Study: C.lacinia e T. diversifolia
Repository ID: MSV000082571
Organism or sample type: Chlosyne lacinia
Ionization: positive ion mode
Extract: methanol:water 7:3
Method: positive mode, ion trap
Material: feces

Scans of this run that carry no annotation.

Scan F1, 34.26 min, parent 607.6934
607.420:100 607.579:12 607.922:1

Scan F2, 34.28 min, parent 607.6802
607.418:100 607.592:21

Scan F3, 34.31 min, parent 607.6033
607.379:100 607.574:15 607.747:2

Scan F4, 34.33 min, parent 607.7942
607.407:100 607.595:15

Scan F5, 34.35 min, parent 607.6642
607.400:100 607.593:19

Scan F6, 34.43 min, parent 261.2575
175.210:30 242.956:34 243.183:100

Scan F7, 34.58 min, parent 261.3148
169.055:25 215.242:100 243.117:33

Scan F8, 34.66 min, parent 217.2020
81.049:18 91.180:14 175.016:100 176.026:32

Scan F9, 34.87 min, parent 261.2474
105.270:3 137.211:15 242.304:20 243.222:100

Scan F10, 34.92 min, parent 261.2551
189.148:17 201.086:97 215.097:100 243.241:29

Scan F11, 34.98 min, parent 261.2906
124.986:8 203.167:3 214.997:90 215.191:7 217.117:100 225.085:28

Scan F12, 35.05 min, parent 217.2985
149.179:100 176.991:97

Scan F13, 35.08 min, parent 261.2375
176.021:13 199.105:4 233.305:100 243.117:82

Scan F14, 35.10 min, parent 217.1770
189.211:100

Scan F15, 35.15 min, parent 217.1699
158.210:100 175.054:55

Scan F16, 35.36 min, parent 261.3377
85.367:22 187.148:100 215.055:64 243.211:26

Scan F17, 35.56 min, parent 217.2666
81.145:100

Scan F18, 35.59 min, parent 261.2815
133.086:100 183.086:56 199.174:11 215.124:59

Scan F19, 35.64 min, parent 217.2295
81.148:81 91.112:100 159.053:61 160.272:64 173.148:63

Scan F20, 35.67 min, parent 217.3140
81.054:100 81.267:27 194.491:82 198.177:20

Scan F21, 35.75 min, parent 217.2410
81.258:100

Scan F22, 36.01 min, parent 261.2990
243.198:100

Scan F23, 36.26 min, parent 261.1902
194.148:47 203.241:30 242.273:100

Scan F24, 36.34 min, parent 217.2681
194.236:100

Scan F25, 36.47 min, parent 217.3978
81.209:28 91.115:100

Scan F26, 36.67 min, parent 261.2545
215.271:100 243.056:84

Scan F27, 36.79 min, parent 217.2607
81.216:10 149.024:100 159.114:49

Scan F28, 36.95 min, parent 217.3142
81.049:100

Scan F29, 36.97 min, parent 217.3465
81.261:100 91.174:12 198.304:58

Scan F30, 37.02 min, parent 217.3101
81.197:100 91.240:7 104.117:33

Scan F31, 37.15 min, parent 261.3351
119.240:11 187.054:100 215.085:71

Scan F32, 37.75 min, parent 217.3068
81.118:15 148.961:100

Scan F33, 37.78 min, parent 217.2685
81.167:7 170.210:54 189.242:100

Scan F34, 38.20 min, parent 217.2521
63.273:24 149.023:100

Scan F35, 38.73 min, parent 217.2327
81.148:88 91.329:100 157.115:20

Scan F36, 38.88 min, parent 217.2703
157.272:100

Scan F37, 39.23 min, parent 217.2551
175.055:100

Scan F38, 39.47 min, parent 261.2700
74.273:100 148.174:27

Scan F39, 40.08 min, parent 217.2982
199.336:100

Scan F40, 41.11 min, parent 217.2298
81.267:100 91.011:97

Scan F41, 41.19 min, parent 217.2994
157.179:100

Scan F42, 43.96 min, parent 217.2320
171.173:100

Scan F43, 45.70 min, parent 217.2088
176.147:100

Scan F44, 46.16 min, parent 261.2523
193.230:3 217.148:100

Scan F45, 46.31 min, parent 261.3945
134.116:100 202.239:32 219.455:18

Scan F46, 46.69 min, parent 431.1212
159.093:8 227.033:100 294.965:12 362.987:97

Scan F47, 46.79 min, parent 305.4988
261.242:100

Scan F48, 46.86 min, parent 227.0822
158.086:4 159.042:100 203.055:4

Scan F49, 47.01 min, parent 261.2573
125.024:4 148.117:94 215.117:100 217.148:39 229.179:55 243.178:23

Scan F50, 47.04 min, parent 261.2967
108.116:61 147.112:14 153.148:52 171.148:72 174.148:100 192.917:6 201.179:50

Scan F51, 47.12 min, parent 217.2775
81.147:96 91.242:89 188.242:100

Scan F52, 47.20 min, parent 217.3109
159.103:15 176.018:22 177.010:8 198.116:100

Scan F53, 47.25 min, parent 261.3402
99.139:12 173.148:49 192.930:46 194.021:5 218.242:29 219.913:100 243.163:47

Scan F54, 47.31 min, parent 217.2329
81.177:100 84.335:23 175.044:85 199.929:10

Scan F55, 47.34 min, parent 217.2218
91.117:60 157.085:34 174.962:100 176.051:13 193.084:20

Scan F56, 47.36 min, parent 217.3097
91.085:19 149.086:63 174.961:54 175.992:100 177.048:4

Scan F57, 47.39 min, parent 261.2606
176.117:100 194.074:6 199.023:39 215.054:53 217.179:92 243.211:95 244.992:87

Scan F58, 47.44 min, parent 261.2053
108.051:27 215.180:100 243.140:26

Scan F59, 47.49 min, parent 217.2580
81.189:11 127.211:62 152.992:66 175.052:63 176.070:100

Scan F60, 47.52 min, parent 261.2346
171.085:37 173.144:91 176.084:8 178.116:30 183.148:16 215.117:28 218.802:5 225.179:66 233.242:37 243.270:100
